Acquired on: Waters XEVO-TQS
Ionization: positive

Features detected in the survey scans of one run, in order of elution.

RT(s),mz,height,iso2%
635,212.059,4.3e6,-
637,430.221,5.0e6,-
639,461.096,5.7e6,-
641,350.636,6.0e6,-
641,351.329,5.1e6,-
641,212.185,4.2e6,-
641,97.037,4.0e6,-
643,351.266,5.9e6,-
643,346.729,5.2e6,-
643,346.981,5.0e6,-
643,347.044,4.9e6,-
645,430.284,5.1e6,-
645,364.688,4.9e6,-
645,376.031,4.1e6,-
647,212.375,5.4e6,-
647,335.576,5.1e6,-
647,346.918,4.3e6,-
649,328.203,5.6e6,-
649,347.359,4.7e6,-
649,430.473,4.1e6,-
651,113.613,7.4e6,-
651,430.158,4.8e6,-
655,376.283,4.1e6,-
657,498.523,4.5e6,-
657,317.994,4.2e6,-
659,363.176,5.0e6,-
659,328.329,3.9e6,-
661,232.983,4.3e6,-
661,461.222,4.3e6,-
663,318.120,4.3e6,-
665,182.817,7.7e6,-
665,182.439,5.0e6,-
665,350.447,3.7e6,-
667,350.762,6.4e6,-
667,364.562,5.4e6,-
669,374.644,4.6e6,-
669,429.969,4.2e6,-
669,233.109,3.3e6,-
671,351.203,8.5e6,-
671,317.931,4.9e6,-
671,241.112,4.7e6,-
673,350.510,5.3e6,-
673,359.521,4.0e6,-
675,346.792,4.1e6,-
675,500.035,3.9e6,-
675,461.285,3.8e6,-
677,141.661,6.5e6,-
681,365.255,4.5e6,-
681,499.342,3.7e6,-
683,182.943,7.9e6,-
683,141.472,6.4e6,-
683,141.409,4.2e6,-
683,388.885,3.6e6,-
685,499.972,3.8e6,-
687,318.372,3.8e6,-
691,241.175,2.9e6,-
693,141.976,7.2e6,-
693,352.968,3.9e6,-
695,114.370,3.8e6,-
695,233.109,3.1e6,-
697,126.030,3.4e6,-
697,232.983,3.2e6,-
699,348.620,3.4e6,-
701,141.535,5.3e6,-
701,318.372,3.3e6,-
703,318.057,3.7e6,-
703,172.922,3.1e6,-
705,347.107,3.6e6,-
707,318.435,3.6e6,-
707,328.329,3.2e6,-
709,182.691,7.7e6,-
709,352.842,3.1e6,-
713,182.880,7.8e6,-
713,142.228,5.1e6,-
713,498.397,3.4e6,-
713,374.518,3.1e6,-
717,183.132,7.9e6,-
717,182.502,5.9e6,-
717,167.124,2.9e6,-
717,112.794,2.9e6,-
717,166.934,2.7e6,-
719,183.006,9.0e6,-
719,183.069,7.7e6,-
719,182.565,6.3e6,-
719,183.321,3.5e6,-
719,279.428,3.4e6,-
719,352.905,2.9e6,-
719,125.967,2.9e6,-
719,402.244,2.7e6,-
721,228.256,3.8e6,-
721,227.815,3.3e6,-
723,126.030,3.4e6,-
723,172.859,3.3e6,-
723,125.904,3.3e6,-
723,352.590,2.9e6,-
723,232.794,2.3e6,-
725,173.048,3.6e6,-
725,172.733,3.2e6,-
725,166.808,3.1e6,-
725,142.291,2.7e6,-
727,182.754,7.6e6,-
727,183.258,5.6e6,-
729,183.195,7.3e6,-
729,351.329,4.4e6,-
729,172.796,2.9e6,-
729,164.224,2.9e6,-
731,131.640,2.7e6,-
731,276.907,2.3e6,-
733,317.868,3.4e6,-
733,233.172,2.3e6,-
733,233.235,2.1e6,-
735,155.023,2.5e6,-
735,325.241,2.2e6,-
737,317.742,3.1e6,-
739,182.628,7.1e6,-
739,125.778,2.3e6,-
739,249.305,2.2e6,-
739,183.384,2.2e6,-
739,137.879,2.1e6,-
741,167.124,2.6e6,-
741,138.005,2.4e6,-
741,242.184,2.3e6,-
741,164.035,2.3e6,-
741,381.072,2.2e6,-
741,112.668,1.8e6,-
743,248.675,2.3e6,-
743,166.745,1.9e6,-
749,232.730,2.3e6,-
749,380.757,2.1e6,-
751,148.594,2.4e6,-
751,172.544,2.2e6,-
753,280.058,1.8e6,-
753,346.729,1.7e6,-
753,167.250,1.6e6,-
755,317.553,2.5e6,-
757,171.157,1.8e6,-
759,173.174,2.5e6,-
761,131.703,2.5e6,-
761,126.030,1.8e6,-
763,324.989,2.8e6,-
763,319.255,2.0e6,-
765,316.923,8.9e6,-
765,317.112,8.9e6,-
765,316.797,8.6e6,-
765,316.608,8.2e6,-
765,316.545,5.6e6,-
765,353.031,3.6e6,-
765,317.490,3.3e6,-
765,227.689,3.1e6,-
765,227.878,2.8e6,-
765,318.751,1.7e6,-
767,316.734,8.8e6,-
767,316.860,8.4e6,-
767,317.175,8.2e6,-
767,317.238,7.8e6,-
767,317.301,7.7e6,-
767,316.671,6.9e6,-
767,317.364,6.5e6,-
767,364.877,6.3e6,-
767,364.688,6.2e6,-
767,365.066,6.0e6,-
767,364.625,5.7e6,-
767,365.192,5.4e6,-
767,364.499,4.8e6,-
767,228.130,4.1e6,-
767,352.905,3.6e6,-
767,132.207,3.6e6,-
767,131.892,3.1e6,-
767,241.995,3.0e6,-
767,193.972,2.3e6,-
767,324.926,2.3e6,-
767,341.058,2.0e6,-
769,317.049,8.7e6,-
769,365.003,6.7e6,-
769,364.814,6.4e6,-
769,498.838,6.3e6,-
769,499.027,5.8e6,-
769,498.712,5.3e6,-
769,316.482,4.9e6,-
769,498.460,4.4e6,-
769,352.779,4.3e6,-
769,353.157,4.1e6,-
769,353.220,3.8e6,-
769,352.653,3.6e6,-
769,353.283,3.2e6,-
769,132.270,3.2e6,-
769,498.397,3.0e6,-
769,131.829,2.9e6,-
769,132.144,2.9e6,-
769,498.334,2.2e6,-
771,316.986,7.6e6,-
771,499.279,6.4e6,-
771,499.090,6.3e6,-
771,364.751,6.1e6,-
771,498.964,5.8e6,-
771,251.952,5.8e6,-
771,365.129,5.6e6,-
771,251.889,5.6e6,-
771,498.775,5.4e6,-
771,252.141,5.4e6,-
